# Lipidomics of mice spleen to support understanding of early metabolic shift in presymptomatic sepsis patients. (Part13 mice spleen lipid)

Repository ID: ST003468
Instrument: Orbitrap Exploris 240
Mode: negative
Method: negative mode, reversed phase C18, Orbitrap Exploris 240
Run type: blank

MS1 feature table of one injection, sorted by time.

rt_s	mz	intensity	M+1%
769	232.922	2.2e4	-
770	650.794	2.7e4	-
770	359.973	2.4e4	-
771	299.919	2.3e4	-
771	462.879	2.2e4	-
772	254.924	2.5e4	-
772	513.169	2.3e4	-
772	656.807	2.6e4	-
772	211.831	2.5e4	-
772	241.883	2.1e4	-
772	256.822	2.1e4	-
773	696.794	3.0e4	-
773	544.840	2.8e4	-
774	508.817	2.7e4	-
775	272.959	2.6e4	-
775	328.881	2.5e4	-
775	560.885	2.3e4	-
776	302.899	2.4e4	-
776	291.884	2.3e4	-
776	712.773	2.1e4	-
776	421.841	2.5e4	-
777	684.826	2.7e4	-
777	304.903	2.5e4	-
777	246.853	2.3e4	-
778	370.886	3.4e4	-
778	693.790	2.7e4	-
778	780.760	2.6e4	-
778	528.864	2.2e4	-
778	244.849	2.1e4	-
779	526.849	2.5e4	-
779	514.164	2.2e4	-
779	306.909	2.1e4	-
780	650.795	2.7e4	-
781	603.810	2.2e4	-
782	308.935	3.1e4	-
782	495.845	2.1e4	-
782	359.973	2.3e4	-
783	666.059	2.4e4	-
784	243.947	2.8e4	-
784	353.200	2.5e4	-
784	297.004	2.5e4	-
784	513.169	2.4e4	-
784	250.847	2.3e4	-
784	277.821	2.3e4	-
785	279.857	2.3e4	-
785	324.942	2.1e4	-
785	293.179	4.7e4	-
785	337.205	2.7e4	-
785	227.796	2.4e4	-
785	313.165	2.1e4	-
786	455.141	2.5e4	-
786	466.161	2.4e4	-
786	696.793	2.4e4	-
787	340.203	5.0e4	-
787	305.899	2.7e4	-
787	412.192	2.6e4	-
787	322.873	2.5e4	-
787	517.112	4.3e4	-
787	280.825	3.5e4	-
787	441.126	2.8e4	-
787	329.085	2.5e4	-
787	365.140	2.2e4	-
788	458.129	3.3e4	-
788	317.892	2.4e4	-
788	526.849	2.4e4	-
788	249.905	2.3e4	-
788	328.904	2.1e4	-
789	307.897	4.5e4	-
789	265.887	3.4e4	-
789	448.099	3.2e4	-
789	700.803	3.1e4	-
789	284.899	3.0e4	-
789	327.180	2.5e4	-
789	378.275	2.5e4	-
789	534.156	2.2e4	-
790	465.247	2.5e4	-
790	273.918	2.5e4	-
791	525.144	4.1e4	-
791	1117.263	4.0e4	111
791	311.875	2.3e4	-
791	219.950	2.3e4	-
791	389.891	3.7e4	-
791	419.074	2.8e4	-
792	344.885	5.2e4	-
792	1202.138	5.1e4	-
792	299.919	4.1e4	-
792	248.849	3.9e4	-
792	507.294	3.7e4	-
792	598.855	3.5e4	-
792	467.189	3.1e4	-
792	490.112	2.9e4	-
792	218.982	2.7e4	-
792	323.900	2.7e4	-
793	634.822	3.8e4	-
793	609.195	2.6e4	-
793	356.910	2.5e4	-
793	346.882	4.9e4	-
793	544.184	4.6e4	-
793	506.132	3.7e4	-
793	407.187	3.6e4	-
793	500.141	3.2e4	-
793	417.078	2.8e4	-
793	624.794	2.5e4	-
793	531.884	2.1e4	-
794	456.132	4.9e4	-
794	352.854	4.2e4	-
794	564.148	3.8e4	-
794	639.230	3.0e4	-
794	204.957	2.9e4	-
794	510.880	2.8e4	-
794	250.847	2.5e4	-
795	535.289	4.5e4	-
795	201.071	4.4e4	-
795	561.230	3.0e4	-
795	445.109	2.9e4	-
795	610.190	3.5e4	-
795	273.918	3.3e4	-
795	497.105	2.9e4	-
795	543.224	2.7e4	-
795	666.841	2.6e4	-
795	227.495	2.4e4	-
795	290.873	2.1e4	-
796	216.937	2.6e4	-
797	420.068	4.9e4	-
797	607.198	4.3e4	-
797	274.960	4.1e4	-
797	660.825	3.2e4	-
797	566.146	3.1e4	-
797	628.805	3.0e4	-
797	588.823	3.0e4	-
797	246.853	2.6e4	-
797	299.905	2.5e4	-
797	593.853	2.5e4	-
797	200.940	4.0e4	-
797	566.284	3.3e4	-
797	241.946	2.3e4	-
798	566.835	5.4e4	-
798	522.195	4.2e4	-
798	728.812	3.4e4	-
798	384.161	3.3e4	-
798	272.959	2.5e4	-
798	560.818	2.1e4	-
799	295.043	2.4e4	-
799	296.891	2.2e4	-
799	478.390	2.4e4	-
800	322.904	2.9e4	-
800	206.966	2.9e4	-
800	297.908	2.8e4	-
800	309.895	2.7e4	-
801	525.866	4.1e4	-
801	305.216	3.3e4	-
801	495.244	2.9e4	-
801	513.169	2.7e4	-
801	326.904	3.0e4	-
801	385.879	2.8e4	-
801	275.906	2.6e4	-
801	419.074	2.6e4	-
801	243.955	2.3e4	-
802	759.411	4.8e4	-
802	554.869	3.9e4	-
802	552.120	2.8e4	-
802	310.906	5.1e4	-
802	748.516	3.4e4	-
802	524.849	3.2e4	-
802	233.155	2.5e4	-
802	495.221	2.4e4	-
802	283.856	2.2e4	-
802	426.848	2.1e4	-
803	424.911	5.6e4	-
803	449.312	3.9e4	-
803	520.910	2.4e4	-
803	298.156	2.4e4	-
804	660.824	3.8e4	-
804	358.860	3.5e4	-
804	531.883	3.0e4	-
804	228.903	2.7e4	-
804	649.513	2.3e4	-
804	609.827	3.2e4	-
804	446.846	3.0e4	-
804	458.862	2.8e4	-
805	234.912	4.0e4	-
805	290.934	3.6e4	-
805	562.821	2.7e4	-
805	222.842	2.5e4	-
806	622.534	3.4e4	-
806	411.881	3.1e4	-
806	630.808	2.7e4	-
806	307.936	2.3e4	-
806	384.875	4.3e4	-
806	391.887	3.4e4	-
806	417.077	3.1e4	-
806	328.904	2.8e4	-
806	320.886	2.8e4	-
806	514.164	2.8e4	-
806	589.839	2.7e4	-
806	396.891	2.7e4	-
806	402.884	2.7e4	-
806	227.494	2.1e4	-
807	420.068	3.1e4	-
808	507.875	3.5e4	-
